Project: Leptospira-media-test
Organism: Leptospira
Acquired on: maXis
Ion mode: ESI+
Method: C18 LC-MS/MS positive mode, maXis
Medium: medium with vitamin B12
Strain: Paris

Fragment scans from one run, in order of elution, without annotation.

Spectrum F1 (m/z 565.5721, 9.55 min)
281.2970	14
282.2828	100
283.2848	27
299.3097	24
300.3154	4
309.3322	18
310.3137	87
311.3170	28
312.3220	4
327.3426	28
328.3404	5
565.5750	12

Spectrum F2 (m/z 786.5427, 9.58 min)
117.0925	5
389.2515	5
563.3790	4
786.5486	100

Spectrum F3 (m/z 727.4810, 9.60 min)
184.0752	5
311.3009	4
591.5306	6
724.6097	6
725.4134	6
727.4802	100

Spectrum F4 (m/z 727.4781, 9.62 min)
87.0444	4
591.5306	5
704.4758	7
704.9810	8
725.1594	4
727.4788	100

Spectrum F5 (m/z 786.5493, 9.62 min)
184.0786	5
309.2826	5
786.5465	100

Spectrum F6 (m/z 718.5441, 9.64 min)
95.0869	6
109.1021	5
247.2479	6
282.2838	9
575.5120	28
576.5113	15
577.5251	100
578.5283	29
579.5388	24
580.5433	12

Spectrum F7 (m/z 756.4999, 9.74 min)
475.2985	4
617.5580	4
756.4978	100

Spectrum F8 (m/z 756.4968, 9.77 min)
184.0722	3
190.9076	3
417.2467	4
733.5042	5
734.5073	4
756.4971	100

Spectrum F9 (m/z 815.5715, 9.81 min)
233.1802	4
283.2690	4
311.2968	8
312.2996	6
621.4163	4
812.0603	4
815.5657	100

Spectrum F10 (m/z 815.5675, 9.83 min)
99.0794	4
117.0905	4
311.2990	8
812.0752	4
815.5649	100

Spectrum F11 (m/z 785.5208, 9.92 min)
87.0456	7
203.1334	4
283.2646	4
309.2820	4
311.3022	14
475.2887	6
591.3817	5
649.4162	4
762.5271	6
785.5187	100

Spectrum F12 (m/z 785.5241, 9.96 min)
117.0921	4
157.1246	3
311.2928	7
417.2531	3
475.2893	3
649.4265	3
762.5309	3
763.0073	4
765.5151	3
783.5257	4
785.5200	100

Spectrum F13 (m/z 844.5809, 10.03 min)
283.2688	5
311.2972	36
312.3027	8
331.2135	5
844.5852	100

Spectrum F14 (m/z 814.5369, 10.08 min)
157.1258	4
311.2964	29
312.3012	6
649.4172	5
765.4866	3
791.5276	4
811.5309	5
812.0635	4
812.5502	3
814.5402	100

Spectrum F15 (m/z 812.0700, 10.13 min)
87.0452	14
133.0853	11
159.1364	8
177.1174	13
200.1199	8
311.2957	100
312.2968	25
417.2415	15
533.3307	16
649.4140	15

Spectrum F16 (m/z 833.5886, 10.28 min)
87.0423	6
117.0906	6
133.0891	7
157.1216	8
233.1762	7
283.2660	6
311.2958	100
312.2995	26
417.2454	11
475.2882	13
533.3420	6
591.3696	11
649.4240	9
707.4600	15

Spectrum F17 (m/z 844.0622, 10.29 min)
87.0441	3
200.1232	3
283.2658	4
311.2966	31
312.3023	5
475.2937	5
533.3278	4
591.3766	6
649.4200	5
765.4998	5
821.0538	4
823.5385	4
841.5741	3
844.0634	100

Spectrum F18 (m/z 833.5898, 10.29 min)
87.0452	4
89.0606	4
115.0763	8
133.0868	10
177.1162	9
283.2663	9
311.2965	100
312.2981	19
359.2067	5
417.2450	5
475.2831	5
533.3311	6
591.3807	8
649.4196	10

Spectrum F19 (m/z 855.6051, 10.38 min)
89.0600	9
131.0730	7
133.0869	9
177.1122	11
227.2048	14
243.1220	5
255.2348	41
256.2398	11
283.2659	35
284.2726	8
311.2968	100
312.3025	35
313.3009	8
375.2015	5

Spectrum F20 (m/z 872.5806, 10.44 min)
255.2334	19
283.2642	9
309.2815	9
311.2974	25
417.2474	9
475.2905	6
533.3283	6
591.3803	5
649.4180	5
707.4729	6
765.4974	6
870.0991	6
870.5677	7
872.5775	100

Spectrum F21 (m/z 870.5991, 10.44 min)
87.0446	24
115.0765	24
255.2331	92
256.2342	29
283.2637	59
309.2809	53
311.2982	100
312.2990	26
417.2496	37
475.2915	34
533.3326	31
591.3726	36
649.4216	31
791.5117	28

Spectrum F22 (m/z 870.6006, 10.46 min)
87.0461	38
133.0851	32
200.1218	34
227.2037	36
255.2337	100
283.2673	40
309.2826	59
311.2938	47
312.2969	40
417.2518	28
649.4127	27
765.4954	35
792.0232	32
870.5993	45

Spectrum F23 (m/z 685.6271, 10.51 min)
105.0725	6
131.0849	5
215.1832	4
355.2997	8
384.3297	65
385.3323	19
386.3435	100
387.3492	32
401.3566	29
402.3589	8
403.3700	21
404.3707	5
667.6169	33
668.6187	11

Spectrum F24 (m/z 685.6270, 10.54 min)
105.0705	12
131.0840	5
355.3009	7
384.3304	72
385.3306	25
386.3454	100
387.3490	34
401.3538	31
402.3562	10
403.3698	28
404.3731	7
667.6187	27
668.6230	14

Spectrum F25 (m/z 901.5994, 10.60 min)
87.0453	8
133.0869	6
200.1266	6
269.2492	8
283.2633	10
309.2824	11
311.2945	21
475.2936	7
533.3337	8
649.4149	9
707.4578	7
765.4995	8
823.5319	6
901.6010	100

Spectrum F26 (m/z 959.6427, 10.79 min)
89.0601	5
133.0861	8
255.2333	6
283.2653	100
284.2681	25
309.2776	4
957.1561	4

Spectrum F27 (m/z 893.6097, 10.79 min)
89.0589	5
133.0863	5
177.1117	5
255.2338	7
283.2656	100
284.2688	21
309.2827	4
311.2953	10

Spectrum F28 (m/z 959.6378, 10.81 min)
89.0602	4
133.0864	12
255.2334	6
283.2651	100
284.2695	23
309.2821	5
311.2944	9
959.6235	32

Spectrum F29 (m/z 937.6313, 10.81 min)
133.0865	7
177.1131	5
255.2332	5
283.2647	100
284.2686	21
309.2783	4
311.2968	5

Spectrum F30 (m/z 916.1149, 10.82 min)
89.0596	5
133.0855	10
255.2351	7
283.2644	100
284.2688	24
311.2975	5

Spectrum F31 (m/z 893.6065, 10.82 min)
133.0872	8
255.2337	5
283.2648	100
284.2691	19
311.2941	5

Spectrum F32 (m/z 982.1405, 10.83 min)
133.0882	11
177.1129	5
255.2355	8
283.2655	100
284.2674	23
309.2820	12
311.2964	10
982.1404	41

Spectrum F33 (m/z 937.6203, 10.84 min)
89.0616	5
133.0871	10
177.1126	4
255.2341	7
283.2658	100
284.2685	20
311.2978	7
937.6130	39

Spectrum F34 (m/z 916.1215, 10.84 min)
89.0608	5
133.0863	9
255.2348	4
283.2655	100
284.2687	19
311.2966	8

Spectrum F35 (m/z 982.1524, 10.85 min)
133.0866	9
255.2355	5
283.2650	100
284.2691	21
309.2808	14
310.2824	4
311.2968	9
982.1393	44

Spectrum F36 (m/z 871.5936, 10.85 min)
133.0880	8
255.2348	6
283.2654	100
284.2673	22
311.2969	6

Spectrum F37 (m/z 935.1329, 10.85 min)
133.0869	8
177.1127	4
255.2338	7
283.2654	100
284.2684	17
311.2965	7

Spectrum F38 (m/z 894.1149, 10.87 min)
133.0866	8
177.1148	5
255.2339	7
283.2655	100
284.2689	21
311.3006	7

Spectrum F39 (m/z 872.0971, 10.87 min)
133.0864	8
255.2341	6
283.2651	100
284.2682	19
311.2960	8

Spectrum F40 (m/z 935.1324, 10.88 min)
89.0597	5
133.0871	7
255.2323	6
283.2653	100
284.2694	18
311.2936	7

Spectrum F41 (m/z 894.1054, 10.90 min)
133.0868	8
255.2332	7
283.2654	100
284.2680	18
309.2816	4
311.2968	7

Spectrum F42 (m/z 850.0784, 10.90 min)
133.0873	8
177.1136	5
255.2301	5
283.2652	100
284.2684	19
311.2975	5

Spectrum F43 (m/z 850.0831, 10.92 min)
133.0873	9
255.2314	6
283.2652	100
284.2680	20
311.2980	5

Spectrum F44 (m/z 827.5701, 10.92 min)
133.0861	5
255.2336	6
283.2658	100
284.2678	23
311.2959	8

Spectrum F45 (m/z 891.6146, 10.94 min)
89.0607	4
133.0872	7
177.1133	6
255.2332	5
283.2650	100
284.2682	23
311.2975	8

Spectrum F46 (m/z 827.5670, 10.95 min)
133.0869	8
177.1118	5
255.2344	5
283.2653	100
284.2689	17
311.2977	7

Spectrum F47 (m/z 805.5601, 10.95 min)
133.0862	14
177.1138	4
255.2332	7
283.2648	100
284.2694	21
311.2987	10

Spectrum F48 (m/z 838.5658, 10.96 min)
133.0856	5
255.2344	8
283.2656	100
284.2693	24
311.2971	10
835.0288	9
835.5240	7

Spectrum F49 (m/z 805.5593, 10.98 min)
89.0596	4
133.0878	8
255.2341	7
283.2648	100
284.2687	17
311.2968	5

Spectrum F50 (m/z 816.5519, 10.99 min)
255.2356	6
283.2655	100
284.2696	16
311.3001	6
813.0125	11
813.5120	7
814.0096	8

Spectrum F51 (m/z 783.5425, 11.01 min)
133.0835	4
255.2336	9
283.2655	100
284.2690	19
311.3000	6

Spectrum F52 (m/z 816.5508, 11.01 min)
133.0865	6
239.2417	4
255.2359	10
283.2661	100
284.2686	15
311.2971	10
801.4843	5
813.0145	6
813.5121	9
814.5191	7
815.0400	7

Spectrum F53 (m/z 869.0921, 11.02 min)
133.0877	14
255.2341	9
283.2653	100
284.2671	22
287.1488	4
309.2862	10
311.2955	6
783.5166	6
784.0184	6
784.5262	4

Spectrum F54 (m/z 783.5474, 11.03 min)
133.0862	7
177.1156	5
255.2317	9
283.2647	100
284.2668	16
311.2947	5

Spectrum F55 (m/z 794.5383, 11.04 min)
117.0867	5
239.2396	8
283.2645	100
284.2697	24
311.2946	6
778.9628	7
790.9871	8
791.4935	7
791.9913	5

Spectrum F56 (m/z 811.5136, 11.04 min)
95.0841	5
133.0868	7
283.2662	100
284.2711	20
309.2887	9
811.5115	77

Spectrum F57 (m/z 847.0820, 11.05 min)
133.0881	8
255.2322	8
283.2655	100
284.2682	19
309.2834	5
311.2943	9
437.2427	4
481.2725	5
762.0099	5
843.5441	6
844.5308	4

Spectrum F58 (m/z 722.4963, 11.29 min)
439.2044	13
495.2678	72
496.2743	20
551.3308	95
552.3341	35
553.3344	7
607.3959	100
608.4005	46
609.4011	7
663.4558	80
664.4608	40
665.4666	7
685.4394	37
686.4363	10

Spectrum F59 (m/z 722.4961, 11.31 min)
439.2021	8
495.2689	60
496.2726	17
551.3326	77
552.3346	26
553.3355	5
607.3943	100
608.3995	32
609.3978	5
663.4564	66
664.4589	34
665.4581	6
685.4395	33
686.4420	9

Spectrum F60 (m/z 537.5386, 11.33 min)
281.2977	16
282.2812	100
283.2843	20
299.3072	23
300.3108	5

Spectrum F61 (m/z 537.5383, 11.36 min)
281.2970	15
282.2812	100
283.2848	20
299.3076	20
300.3114	5

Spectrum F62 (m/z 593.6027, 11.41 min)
309.3279	19
310.3125	100
311.3152	25
327.3396	31
328.3381	7
593.6002	10

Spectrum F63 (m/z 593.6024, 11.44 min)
282.2838	5
309.3262	21
310.3122	100
311.3162	23
312.3153	4
327.3398	36
328.3455	10
593.6050	10

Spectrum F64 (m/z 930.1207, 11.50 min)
89.0613	5
133.0853	12
177.1129	6
283.2656	78
284.2686	12
311.2957	72
312.3000	21
525.2944	4
927.6372	6
930.1157	100

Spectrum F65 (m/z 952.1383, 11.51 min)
133.0868	14
177.1110	6
283.2652	79
284.2675	12
311.2962	83
312.2992	14
952.1273	100

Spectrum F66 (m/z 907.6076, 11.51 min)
133.0873	8
283.2653	87
284.2678	20
311.2964	69
312.3011	22
905.6255	4
907.5981	100

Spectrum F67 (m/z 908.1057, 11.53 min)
133.0855	11
177.1149	4
283.2643	80
284.2684	16
311.2485	3
311.2959	70
312.3002	14
905.6316	5
908.1010	100

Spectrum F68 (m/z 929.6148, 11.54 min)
89.0619	4
133.0859	11
137.0612	3
283.2652	75
284.2665	18
311.2969	78
312.2996	17
313.2981	3
525.2914	3
927.1281	4
927.6426	7
929.6106	100

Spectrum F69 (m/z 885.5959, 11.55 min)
133.0870	8
283.2651	70
284.2691	12
311.2964	64
312.2996	21
885.5843	100

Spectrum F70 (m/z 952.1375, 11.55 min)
133.0864	7
177.1149	5
239.2393	4
283.2651	72
284.2702	17
311.2950	71
312.2952	12
864.5750	3
949.6528	3
952.1275	100

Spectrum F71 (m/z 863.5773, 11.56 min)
89.0626	4
133.0858	7
177.1134	4
239.2429	4
283.2643	61
284.2668	15
285.2715	5
311.2967	71
312.2981	17
313.3015	6
863.5718	100

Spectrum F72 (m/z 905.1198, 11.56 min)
133.0872	15
177.1135	5
283.2654	88
284.2662	16
311.2962	100
312.3018	21

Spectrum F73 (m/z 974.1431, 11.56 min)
133.0864	12
177.1146	4
283.2642	70
284.2669	14
311.2957	70
312.2983	18
313.3065	4
331.1754	3
481.2592	3
886.0980	6
886.5829	4
971.6506	3
972.1648	4
974.1398	100

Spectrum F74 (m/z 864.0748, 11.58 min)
133.0874	9
283.2642	62
284.2700	16
287.1477	3
311.2967	65
312.2986	13
864.0756	100

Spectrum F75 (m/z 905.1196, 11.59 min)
89.0609	8
133.0859	14
177.1124	8
283.2636	94
284.2680	14
311.2959	100
312.2994	21
525.2927	5
820.0461	5
905.1214	5

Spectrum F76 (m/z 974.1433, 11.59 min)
89.0592	4
133.0856	14
134.0898	4
283.2642	72
284.2672	15
311.2975	65
312.3007	24
525.2932	4
569.3135	6
886.0952	5
886.5876	4
971.1564	3
972.1729	7
974.1404	100

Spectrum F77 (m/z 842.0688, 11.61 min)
89.0592	4
133.0885	3
155.0713	2
177.1098	2
283.2654	53
284.2678	18
311.2959	48
312.3005	20
525.2874	3
838.5719	3
839.1176	3
842.0635	100

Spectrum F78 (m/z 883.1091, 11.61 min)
89.0601	7
133.0873	15
283.2645	100
284.2676	17
311.2970	93
312.2995	27
481.2607	4

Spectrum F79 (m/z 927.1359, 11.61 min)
89.0614	6
133.0866	14
177.1139	6
283.2650	100
284.2682	17
311.2966	97
312.2966	25
481.2620	6
525.2900	7
841.5556	9
842.0609	10
842.5609	7
927.1372	5

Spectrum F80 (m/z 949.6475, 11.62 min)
89.0598	4
133.0842	14
177.1153	6
283.2641	100
284.2666	16
311.2965	79
312.3025	17
525.2942	7
863.5692	10
864.0720	10
864.5734	10
865.0805	5
949.6530	9

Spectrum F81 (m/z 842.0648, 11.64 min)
89.0603	2
133.0848	4
177.1127	3
283.2650	52
284.2690	11
311.2959	54
312.2980	14
437.2391	4
455.3268	3
842.0622	100

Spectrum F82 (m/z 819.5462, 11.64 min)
131.0716	3
283.2659	43
284.2678	10
311.2968	48
312.2971	6
313.2993	3
817.0629	3
819.5450	100

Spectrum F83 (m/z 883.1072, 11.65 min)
89.0606	6
133.0858	9
177.1138	7
283.2642	92
284.2675	19
311.2953	100
312.2997	21
481.2594	5

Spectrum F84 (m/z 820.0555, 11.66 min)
133.0876	6
283.2633	36
284.2695	7
311.2962	39
312.3001	10
820.0452	100

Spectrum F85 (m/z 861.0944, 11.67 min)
133.0854	4
177.1159	5
283.2644	85
284.2693	21
311.2968	100
312.3011	25
525.2952	6
775.5235	4

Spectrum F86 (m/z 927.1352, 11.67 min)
89.0609	6
133.0845	12
177.1134	8
283.2645	100
284.2714	11
305.1545	4
311.2967	90
312.2995	14
331.1739	5
841.5495	14
842.0604	18
842.5611	8
843.0645	5
925.1646	4

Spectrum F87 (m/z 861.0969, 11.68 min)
89.0584	6
95.0865	4
133.0848	8
177.1101	6
283.2649	90
284.2688	16
311.2964	100
312.3030	13
313.3047	4
349.1818	5
525.2910	5
775.5118	5
776.0248	6

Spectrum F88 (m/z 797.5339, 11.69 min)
115.9639	4
283.2641	33
284.2725	6
311.2956	23
794.5278	4
795.5038	5
797.5300	100

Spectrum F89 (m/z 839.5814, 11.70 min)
89.0606	4
283.2635	100
284.2685	20
311.2961	91
312.2983	18
313.3002	4
527.3954	4

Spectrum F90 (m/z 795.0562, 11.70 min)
115.9665	14
283.2618	100
284.2721	18
291.2370	15
311.2958	74
312.2998	32
793.5049	23

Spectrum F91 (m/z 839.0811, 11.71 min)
89.0631	5
133.0854	10
177.1132	6
283.2647	95
284.2673	24
311.2972	100
312.2977	17
393.2169	7
437.2415	6
481.2636	6

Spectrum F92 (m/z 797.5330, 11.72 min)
133.0880	6
283.2641	40
284.2653	7
311.2950	42
795.4930	5
797.5312	100

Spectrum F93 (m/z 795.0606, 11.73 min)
133.0912	13
133.9743	15
283.2644	95
284.2657	17
311.2959	100
312.3064	20
793.4959	35

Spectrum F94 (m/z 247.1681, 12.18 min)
107.0605	11
124.0877	100
147.0787	4
148.0885	31
165.1140	6
189.1173	6
